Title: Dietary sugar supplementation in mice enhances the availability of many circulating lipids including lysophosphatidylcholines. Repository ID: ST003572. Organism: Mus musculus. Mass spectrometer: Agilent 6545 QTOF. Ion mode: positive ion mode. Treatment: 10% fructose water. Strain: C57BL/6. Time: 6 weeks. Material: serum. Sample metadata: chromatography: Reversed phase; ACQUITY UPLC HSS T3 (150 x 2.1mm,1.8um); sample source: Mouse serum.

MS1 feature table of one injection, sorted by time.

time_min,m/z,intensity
2.58,370.3,1.9e3
2.58,251.1,9.6e2
2.58,323.1,6.6e2
2.58,251.2,6.3e2
2.58,405.1,4.4e2
2.58,221.1,3.9e2
2.59,487.4,1.8e3
2.59,186.2,1.0e3
2.60,473.4,1.2e3
2.60,305.3,8.4e2
2.61,335.2,4.2e2
2.62,295.2,1.0e3
2.63,804.5,3.6e2
2.64,231.2,5.7e2
2.65,390.9,3.5e2
2.67,412.9,3.9e2
2.67,237.2,3.6e2
2.69,230.2,2.0e3
2.69,414.3,4.2e2
2.71,290.3,8.4e2
2.72,578.5,4.0e2
2.72,630.4,3.9e2
2.72,534.3,3.5e2
2.73,382.3,4.5e2
2.74,600.4,1.0e3
2.74,748.8,1.3e3
2.74,674.5,9.8e2
2.74,289.3,3.5e2
2.75,219.1,6.6e2
2.75,1298.7,6.4e2
2.76,528.9,8.3e2
2.76,601.4,3.7e2
2.77,374.9,2.0e3
2.77,288.3,1.8e3
2.79,413.2,5.5e2
2.80,470.3,2.4e3
2.80,313.1,1.1e3
2.80,1320.7,6.0e2
2.81,386.2,8.3e2
2.82,299.2,4.3e2
2.82,391.2,3.5e2
2.84,588.8,3.5e2
2.84,323.1,1.2e3
2.84,251.1,1.2e3
2.84,198.2,5.0e2
2.84,697.4,4.5e2
2.85,410.2,7.1e2
2.86,270.3,3.8e2
2.86,350.3,3.6e2
2.87,302.3,8.8e2
2.87,424.2,3.9e2
2.90,675.9,4.3e2
2.94,675.5,5.7e2
2.94,184.1,3.7e2
2.95,278.2,6.0e2
2.96,606.3,5.8e2
2.96,450.2,3.5e2
2.97,631.9,9.2e2
2.97,653.9,6.5e2
2.97,968.8,5.5e2
2.97,647.4,4.8e2
2.98,653.4,7.6e2
2.99,449.1,1.5e3
2.99,522.2,9.0e2
3.00,609.9,1.2e3
3.00,631.4,1.2e3
3.00,592.3,9.9e2
3.00,669.5,4.4e2
3.01,256.3,5.3e2
3.01,440.9,3.9e2
3.02,647.9,5.2e2
3.03,609.4,1.4e3
3.03,726.8,1.3e3
3.03,258.3,5.2e2
3.03,588.4,5.2e2
3.03,468.3,5.1e2
3.03,625.9,4.6e2
3.03,632.4,4.1e2
3.03,515.4,1.6e3
3.03,566.3,1.1e3
3.03,625.4,6.3e2
3.03,242.9,4.8e2
3.03,1113.7,3.9e2
3.04,566.4,7.0e2
3.06,587.4,1.9e3
3.07,487.4,1.9e3
3.07,603.4,7.9e2
3.07,184.1,5.1e2
3.07,200.2,4.4e2
3.07,804.5,3.7e2
3.07,1452.7,3.5e2
3.08,565.9,1.5e3
3.08,587.9,1.3e3
3.08,732.5,7.3e2
3.08,1112.7,5.3e2
3.08,502.4,1.3e3
3.08,1068.6,8.0e2
3.08,286.3,6.2e2
3.08,603.9,4.6e2
3.08,405.2,4.0e2
3.08,760.5,3.6e2
3.09,543.8,1.5e3
3.09,581.4,9.1e2
3.09,581.9,6.0e2
3.09,658.5,5.9e2
3.09,643.6,4.6e2
3.09,241.2,4.0e2
3.10,565.4,2.0e3
3.10,522.3,6.3e2
3.10,528.4,3.9e2
3.11,264.2,2.1e3
3.11,219.2,1.0e3
3.11,277.2,5.0e2
3.11,1496.6,3.6e2
3.12,1025.6,7.4e2
3.13,334.2,1.7e3
3.13,500.3,1.1e3
3.13,559.4,8.5e2
3.13,245.2,5.2e2
3.13,521.8,1.4e3
3.14,399.2,9.6e2
3.17,521.3,2.0e3
3.17,501.4,1.6e3
3.17,486.3,1.1e3
3.17,559.9,5.4e2
3.18,980.6,1.8e3
3.18,640.4,7.7e2
3.18,371.3,2.4e3
3.18,499.8,1.4e3
3.18,1024.6,1.2e3
3.18,268.3,8.5e2
3.18,1100.8,8.0e2
3.18,437.4,5.8e2
3.18,537.9,5.6e2
3.19,499.3,1.9e3
3.19,640.9,6.6e2
3.19,515.9,6.1e2
3.20,537.4,9.9e2
3.20,477.8,8.4e2
3.23,493.9,5.3e2
3.24,477.3,1.2e3
3.24,455.8,4.7e2
3.25,937.6,1.3e3
3.26,469.3,7.4e2
3.27,455.3,6.4e2
3.27,567.4,6.3e2
3.27,471.8,5.6e2
3.27,163.1,5.4e2
3.27,592.3,3.7e2
3.27,493.4,9.8e2
3.28,925.7,3.4e2
3.29,449.3,8.1e2
3.30,938.6,4.7e2
3.31,412.9,3.7e2
3.32,449.8,4.1e2
3.32,924.8,1.0e3
3.33,206.2,1.1e3
3.33,880.6,6.3e2
3.34,471.3,8.6e2
3.34,837.6,3.8e2
3.34,535.3,3.7e2
3.35,286.3,1.4e3
3.35,520.3,5.4e2
3.35,1496.6,3.5e2
3.36,390.9,3.7e2
3.37,214.9,3.9e2
3.38,427.3,8.4e2
3.38,258.3,5.2e2
3.38,440.9,4.8e2
3.39,748.8,1.3e3
3.41,836.6,9.4e2
3.42,427.8,4.0e2
3.42,284.3,1.4e3
3.44,218.2,4.6e2
3.46,792.6,1.2e3
3.46,456.3,5.8e2
3.46,790.6,4.2e2
3.47,313.1,4.1e2
3.47,470.3,4.8e2
3.47,588.8,3.5e2
3.49,749.5,8.1e2
3.51,535.3,5.7e2
3.52,717.4,1.9e3
3.52,748.5,1.8e3
3.52,398.3,1.1e3
3.52,386.2,6.5e2
3.52,483.4,5.4e2
3.52,200.2,4.0e2
3.55,1276.7,5.8e2
3.56,704.5,2.1e3
3.56,516.4,5.9e2
3.56,242.9,4.6e2
3.57,469.4,4.3e2
3.57,674.4,3.7e2
3.59,661.5,9.7e2
3.59,253.2,6.6e2
3.59,293.2,4.1e2
3.61,673.4,1.5e3
3.61,512.3,5.9e2
3.61,283.2,4.3e2
